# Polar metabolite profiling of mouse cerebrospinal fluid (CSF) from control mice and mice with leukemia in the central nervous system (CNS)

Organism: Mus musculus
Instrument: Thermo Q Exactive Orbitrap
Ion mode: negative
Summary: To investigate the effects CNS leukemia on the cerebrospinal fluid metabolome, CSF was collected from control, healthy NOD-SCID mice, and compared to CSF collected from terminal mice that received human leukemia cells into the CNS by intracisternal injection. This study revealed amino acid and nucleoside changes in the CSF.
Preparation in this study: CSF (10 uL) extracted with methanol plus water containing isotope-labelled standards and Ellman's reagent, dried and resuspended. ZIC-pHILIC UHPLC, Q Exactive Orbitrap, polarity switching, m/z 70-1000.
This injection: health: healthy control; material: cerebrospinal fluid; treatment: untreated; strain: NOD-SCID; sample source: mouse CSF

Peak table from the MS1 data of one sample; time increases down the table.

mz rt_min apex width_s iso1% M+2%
258.004 4.78 3.7e6 8 - -
120.999 4.78 3.2e6 35 - -
175.486 4.78 2.6e6 8 - -
71.014 4.78 1.6e6 6 - -
226.009 4.81 3.0e6 10 - -
101.024 4.84 5.2e6 21 - -
139.985 4.84 4.4e6 75 - -
214.995 4.84 3.3e6 10 - -
181.992 4.84 1.9e6 6 - -
139.023 4.84 1.8e6 8 - -
94.996 4.86 2.2e6 8 - -
310.977 4.86 1.9e6 25 - -
234.970 4.86 1.8e6 3 - -
309.993 4.89 1.8e6 6 - -
243.990 4.89 1.6e6 5 - -
261.974 4.92 5.3e6 21 - -
791.018 4.92 4.9e6 13 - -
198.002 4.92 2.9e6 22 - -
162.002 4.94 5.0e6 73 - -
258.090 4.94 4.0e6 4 - -
154.995 4.94 3.9e6 6 - -
257.873 4.97 4.3e6 15 - -
232.993 4.97 3.7e6 8 - -
82.996 4.97 2.5e6 6 - -
156.001 4.97 2.3e6 6 - -
394.878 4.97 2.2e6 5 - -
306.844 4.97 1.6e6 5 - -
303.984 4.99 5.5e5 8 - -
138.988 4.99 4.3e6 6 - -
225.997 4.99 3.2e6 14 - -
394.908 4.99 2.7e6 5 - -
228.996 4.99 2.0e6 6 - -
258.008 4.99 1.5e6 6 - -
395.016 5.02 3.2e6 14 - -
262.989 5.05 5.6e6 8 - -
395.174 5.05 5.5e6 6 - -
201.992 5.05 5.4e6 89 - -
201.002 5.05 4.9e6 44 - -
88.106 5.05 3.2e6 17 - -
257.875 5.05 2.6e6 3 - -
256.974 5.05 2.3e6 3 - -
234.970 5.05 1.6e6 5 - -
228.979 5.07 4.5e6 32 - -
795.940 5.07 5.4e6 38 - -
258.092 5.07 4.7e6 12 - -
201.021 5.07 3.8e6 17 - -
174.002 5.07 3.5e6 13 - -
212.018 5.07 2.3e6 10 - -
189.992 5.07 2.0e6 6 - -
261.600 5.09 1.7e6 103 - -
177.979 5.10 3.9e6 24 - -
345.002 5.10 2.9e6 29 - -
164.072 5.10 1.9e6 6 - -
233.977 5.10 1.6e6 5 - -
394.916 5.13 3.1e6 10 - -
230.995 5.13 2.7e6 17 - -
302.015 5.13 1.9e6 5 - -
258.999 5.13 1.7e6 13 - -
175.486 5.15 5.5e6 14 - -
232.986 5.15 4.1e6 6 - -
175.982 5.15 4.0e6 8 - -
134.007 5.15 3.7e6 16 - -
395.181 5.15 3.4e6 5 - -
348.012 5.15 2.5e6 8 - -
261.592 5.17 1.3e6 105 - -
275.014 5.20 6.3e5 8 - -
395.995 5.21 3.7e6 5 - -
153.988 5.21 3.5e6 8 - -
101.024 5.21 2.8e6 6 - -
243.990 5.21 2.2e6 5 - -
395.015 5.22 2.8e6 25 - -
275.973 5.23 5.6e6 53 - -
175.982 5.26 4.5e6 8 - -
154.996 5.26 4.2e6 22 - -
234.970 5.26 2.7e6 5 - -
395.173 5.29 5.8e6 9 - -
306.967 5.29 5.7e6 4 - -
259.970 5.29 3.8e6 41 - -
258.004 5.29 3.6e6 5 - -
259.963 5.29 2.2e6 3 - -
228.008 5.29 2.0e6 14 - -
117.037 5.31 3.8e6 27 - -
198.002 5.31 3.5e6 21 - -
91.700 5.31 2.2e6 46 - -
93.044 5.31 1.6e6 8 - -
226.009 5.33 1.7e6 3 - -
123.994 5.34 5.7e6 103 - -
307.004 5.34 4.6e6 40 - -
257.873 5.34 4.4e6 7 - -
225.997 5.34 3.3e6 6 - -
395.008 5.36 4.9e6 84 - -
270.997 5.36 4.5e6 7 - -
305.978 5.36 2.5e6 21 - -
229.993 5.36 2.5e6 5 - -
396.934 5.38 1.7e6 11 - -
302.015 5.38 1.3e6 5 - -
154.996 5.39 4.2e6 10 - -
212.984 5.39 4.1e6 70 - -
201.002 5.39 3.4e6 29 - -
244.008 5.39 1.7e6 5 - -
261.974 5.42 4.4e6 33 - -
261.990 5.42 1.2e6 5 - -
306.962 5.44 2.0e6 3 - -
174.002 5.50 3.2e6 24 - -
226.009 5.50 2.3e6 5 - -
348.012 5.52 2.2e6 18 - -
345.002 5.54 3.4e6 16 - -
258.090 5.55 3.9e6 5 - -
243.990 5.55 1.4e6 10 - -
302.015 5.57 1.2e6 5 - -
232.993 5.58 4.1e6 8 - -
177.979 5.58 3.4e6 25 - -
154.996 5.60 4.9e6 8 - -
258.094 5.60 4.6e6 12 - -
88.105 5.60 3.6e6 41 - -
87.995 5.63 5.0e6 75 - -
257.872 5.63 4.5e6 14 - -
88.107 5.63 3.3e6 40 - -
256.974 5.63 3.1e6 6 - -
399.961 5.63 1.5e6 6 - -
257.959 5.66 3.7e6 8 - -
124.987 5.66 2.9e6 13 - -
111.994 5.66 2.6e6 16 - -
228.008 5.66 2.5e6 10 - -
244.008 5.66 2.2e6 5 - -
305.970 5.68 4.7e6 86 - -
394.916 5.68 3.3e6 6 - -
201.021 5.68 2.4e6 10 - -
261.990 5.68 2.4e6 5 - -
310.977 5.68 2.2e6 13 - -
148.994 5.68 1.8e6 10 - -
306.055 5.68 1.3e6 3 - -
478.926 5.70 3.8e6 10 - -
689.027 5.70 1.4e6 14 - -
174.002 5.71 2.8e6 6 - -
78.906 5.71 1.7e6 19 - -
480.923 5.71 1.2e6 3 - -
325.998 5.71 9.8e5 6 - -
348.013 5.73 2.4e6 5 - -
322.989 5.73 1.5e6 3 - -
395.171 5.76 3.5e6 7 - -
178.992 5.79 3.2e6 40 - -
306.967 5.79 3.1e6 7 - -
395.054 5.79 2.1e6 4 - -
294.055 5.79 2.1e6 11 - -
92.043 5.81 5.3e6 21 - -
394.752 5.81 4.1e6 5 - -
154.996 5.81 3.1e6 11 - -
322.989 5.81 1.8e6 3 - -
122.025 5.81 1.4e6 6 - -
151.981 5.84 4.9e6 14 - -
812.923 5.84 4.7e6 46 - -
426.938 5.84 4.6e6 3 - -
80.965 5.84 3.4e6 24 - -
760.969 5.84 2.8e6 48 - -
416.948 5.84 2.8e6 6 - -
302.014 5.84 9.3e5 5 - -
276.017 5.87 4.5e6 43 - -
183.087 5.87 4.5e6 17 - -
277.009 5.87 2.2e6 11 - -
319.004 5.87 1.9e6 10 - -
270.043 5.87 1.9e6 30 - -
394.878 5.87 1.5e6 4 - -
165.041 5.87 1.0e6 6 - -
232.993 5.87 8.9e5 6 - -
132.996 5.89 3.1e6 16 - -
117.019 5.89 2.8e6 24 - -
241.036 5.89 2.0e6 10 - -
116.040 5.89 1.5e6 16 - -
273.006 5.89 1.5e6 7 - -
94.981 5.92 4.1e6 27 - -
245.030 5.92 3.4e6 24 - -
153.992 5.92 3.3e6 16 - -
625.952 5.92 2.3e6 59 - -
232.986 5.92 9.7e5 3 - -
246.067 5.92 9.3e5 6 - -
169.987 5.92 7.0e5 8 - -
245.039 5.95 2.3e6 132 - -
335.017 5.95 1.7e6 13 - -
394.916 5.95 1.7e6 19 - -
261.973 5.95 1.5e6 8 - -
139.985 5.95 9.6e5 6 - -
244.008 5.95 8.8e5 5 - -
259.046 5.95 6.5e5 5 - -
325.998 5.95 5.9e5 4 - -
626.954 5.96 6.1e5 40 - -
130.087 5.97 3.6e6 22 - -
395.172 5.97 2.8e6 11 - -
171.015 5.97 1.3e6 6 - -
270.062 5.97 1.0e6 17 - -
258.091 5.97 8.8e5 6 - -
89.002 5.97 8.2e5 22 - -
274.000 5.97 7.6e5 5 - -
264.072 5.97 5.0e5 12 - -
365.000 5.97 4.8e5 8 - -
151.007 6.00 1.1e6 10 - -
111.994 6.00 7.0e5 10 - -
230.008 6.00 5.9e5 6 - -
257.996 6.03 2.0e6 5 - -
273.006 6.03 9.9e5 8 - -
267.074 6.03 9.1e5 6 - -
259.970 6.03 8.7e5 5 - -
348.012 6.03 6.6e5 3 - -
168.013 6.03 5.6e5 6 - -
294.055 6.03 5.4e5 5 - -
136.040 6.05 1.1e6 129 - -
122.025 6.05 1.0e6 11 - -
394.763 6.08 1.8e6 6 - -
304.978 6.08 1.5e6 4 - -
96.970 6.08 9.3e5 14 - -
243.990 6.08 6.4e5 4 - -
243.051 6.08 6.1e5 7 - -
230.995 6.08 5.5e5 5 - -
99.009 6.10 3.2e6 19 - -
586.993 6.10 1.7e6 32 - -
246.023 6.10 1.6e6 19 - -
761.970 6.10 9.7e5 21 - -
142.015 6.10 5.7e5 21 - -
84.332 6.10 5.2e5 13 - -
217.020 6.13 1.9e6 36 - -
394.877 6.13 9.4e5 4 - -
247.046 6.13 7.0e5 14 - -
112.988 6.16 9.6e5 29 - -
181.992 6.16 7.2e5 10 - -
594.979 6.16 7.1e5 16 - -
245.015 6.18 3.7e6 43 - -
99.009 6.18 2.4e6 22 - -
394.752 6.18 2.1e6 4 - -
395.995 6.18 1.5e6 8 - -
261.062 6.18 1.4e6 46 - -
235.046 6.18 1.1e6 16 - -
689.027 6.18 6.1e5 16 - -
259.046 6.18 5.4e5 7 - -
153.992 6.21 1.4e6 13 - -
148.994 6.21 1.2e6 32 - -
306.967 6.21 1.2e6 5 - -
110.025 6.21 1.1e6 63 - -
246.067 6.21 8.5e5 13 - -
297.883 6.21 5.9e5 4 - -
117.056 6.21 5.0e5 21 - -
151.061 6.24 5.3e6 52 - -
316.041 6.24 2.1e6 28 - -
395.175 6.24 1.7e6 5 - -
394.763 6.24 1.1e6 6 - -
149.046 6.24 9.6e5 14 - -
84.332 6.24 4.8e5 13 - -
395.016 6.26 8.9e5 21 - -
100.040 6.26 2.3e6 51 - -
203.083 6.26 1.7e6 16 - -
303.053 6.26 8.5e5 13 - -
208.036 6.26 7.7e5 8 - -
201.088 6.26 7.3e5 16 - -
137.036 6.26 7.0e5 14 - -
214.966 6.26 6.5e5 17 - -
394.908 6.26 6.3e5 8 - -
320.067 6.26 4.7e5 17 - -
140.035 6.29 9.4e5 25 - -
89.002 6.29 6.4e5 6 - -
555.021 6.29 5.3e5 24 - -
394.916 6.31 6.1e5 8 - -
148.044 6.32 2.9e6 22 - -
89.021 6.32 1.3e6 10 - -
216.051 6.32 6.3e5 19 - -
243.051 6.32 5.1e5 8 - -
102.020 6.32 5.1e5 25 - -
247.063 6.34 3.9e6 21 - -
584.018 6.34 1.0e6 3 - -
288.918 6.34 8.2e5 5 - -
403.069 6.34 7.3e5 15 - -
168.013 6.34 6.4e5 60 - -
166.054 6.34 5.8e5 38 - -
289.037 6.37 3.7e6 27 - -
171.005 6.37 3.4e6 40 - -
583.016 6.37 2.8e6 28 - -
154.058 6.37 2.8e6 21 - -
189.058 6.37 1.9e6 49 - -
221.013 6.37 1.1e6 4 - -
89.002 6.37 9.5e5 6 - -
288.041 6.37 8.5e5 26 - -
160.062 6.37 7.9e5 24 - -
307.048 6.37 6.5e5 15 - -
154.985 6.37 4.7e5 8 - -
89.021 6.39 1.9e6 16 - -
187.049 6.39 1.4e6 8 - -
198.041 6.39 1.0e6 36 - -
582.019 6.39 7.6e5 19 - -
395.170 6.39 7.2e5 7 - -
814.921 6.39 4.9e5 11 - -
188.061 6.39 4.9e5 8 - -
159.030 6.42 4.0e6 44 - -
726.996 6.42 1.2e6 22 - -
566.978 6.42 8.7e5 23 - -
214.053 6.42 8.3e5 27 - -
75.009 6.45 3.5e6 32 - -
141.019 6.45 2.0e6 21 - -
89.047 6.45 1.1e6 36 - -
127.015 6.45 6.5e5 29 - -
168.030 6.45 6.4e5 13 - -
120.999 6.45 5.1e5 17 - -
161.009 6.47 3.5e6 35 - -
243.032 6.47 3.1e6 27 - -
91.029 6.47 2.9e6 49 - -
337.042 6.47 2.2e6 36 - -
89.020 6.47 1.6e6 6 - -
179.056 6.47 1.2e6 52 - -
189.046 6.47 1.1e6 27 - -
243.051 6.47 4.7e5 30 - -
172.025 6.50 2.2e6 40 - -
201.058 6.50 1.0e6 27 - -
237.062 6.50 5.6e5 8 - -
280.104 6.50 4.7e5 8 - -
101.024 6.53 5.5e6 59 - -
128.035 6.53 5.0e6 70 - -
115.021 6.53 1.6e6 35 - -
242.078 6.53 1.2e6 14 - -
287.058 6.53 9.3e5 25 - -
242.036 6.53 7.6e5 25 - -
157.062 6.53 7.1e5 13 - -
229.977 6.53 6.4e5 40 - -
114.024 6.53 5.9e5 21 - -
122.025 6.53 5.7e5 35 - -
137.036 6.53 5.4e5 16 - -
556.982 6.53 4.9e5 13 - -
123.902 6.53 4.6e5 10 - -
89.002 6.55 8.4e5 19 - -
192.088 6.55 7.5e5 22 - -
187.033 6.55 6.8e5 10 - -
221.012 6.55 6.2e5 6 - -
537.010 6.55 5.1e5 6 - -
345.064 6.55 5.0e5 19 - -
75.009 6.58 4.1e6 8 - -
187.049 6.58 1.4e6 6 - -
139.051 6.58 5.8e5 25 - -
142.015 6.58 5.6e5 10 - -
491.957 6.58 4.7e5 24 - -
217.053 6.61 1.6e6 30 - -
333.019 6.61 5.3e5 19 - -
89.026 6.63 5.1e6 24 - -
89.027 6.63 2.9e6 16 - -
286.919 6.63 1.2e6 60 - -
245.047 6.63 1.0e6 24 - -
98.025 6.63 9.0e5 43 - -
275.058 6.63 8.5e5 21 - -
261.079 6.63 6.6e5 11 - -
253.093 6.63 4.7e5 14 - -
490.954 6.65 2.1e6 29 - -
229.053 6.66 3.6e6 21 - -
260.046 6.66 3.1e6 31 - -
163.061 6.66 3.0e6 21 8 -
359.080 6.66 1.5e6 27 - -
228.056 6.66 7.7e5 22 - -
295.885 6.66 6.8e5 45 - -
103.040 6.69 5.3e6 71 - -
355.052 6.69 2.3e6 29 - -
335.079 6.69 6.3e5 13 - -
222.098 6.69 5.6e5 9 - -
131.035 6.71 1.3e6 59 - -
277.074 6.71 8.9e5 13 - -
319.085 6.73 5.7e5 10 - -
111.009 6.74 4.0e6 21 - -
89.028 6.74 1.6e6 5 - -
89.047 6.74 6.0e5 6 - -
460.901 6.74 5.5e5 40 - -
153.031 6.74 4.8e5 46 - -
213.982 6.77 1.1e6 63 - -
154.051 6.77 5.4e5 54 - -
243.062 6.79 1.8e6 18 - -
458.903 6.79 1.2e6 51 - -
148.994 6.79 8.1e5 24 - -
568.983 6.79 6.8e5 32 - -
173.001 6.82 5.4e5 10 - -
99.009 6.84 1.5e6 5 - -
89.021 6.84 7.6e5 5 - -
393.086 6.84 6.4e5 19 - -
155.010 6.87 2.2e6 32 - -
221.067 6.87 8.0e5 19 - -
111.020 6.87 6.0e5 33 - -
254.016 6.92 1.2e6 20 - -
365.037 6.98 5.4e6 24 - -
287.041 6.98 3.1e6 32 - -
451.074 7.00 7.3e5 18 18 -
438.090 7.00 4.9e5 19 32 -
134.046 7.00 6.8e5 21 - -
353.037 7.00 6.6e5 24 - -
421.063 7.00 5.0e5 21 - -
175.013 7.06 1.5e6 29 - -
382.966 7.06 1.4e6 33 - -
173.001 7.06 9.5e5 22 - -
306.064 7.06 7.1e5 12 - -
288.054 7.06 7.0e5 33 - -
411.043 7.06 6.6e5 14 - -
317.033 7.06 6.2e5 11 - -
351.075 7.08 4.2e6 22 12 -
201.026 7.08 2.1e6 25 - -
334.059 7.08 1.1e6 13 - -
280.104 7.08 5.9e5 14 - -
201.088 7.08 5.9e5 13 - -
308.051 7.08 5.7e5 8 - -
100.004 7.08 5.0e5 32 - -
239.020 7.08 5.0e5 33 - -
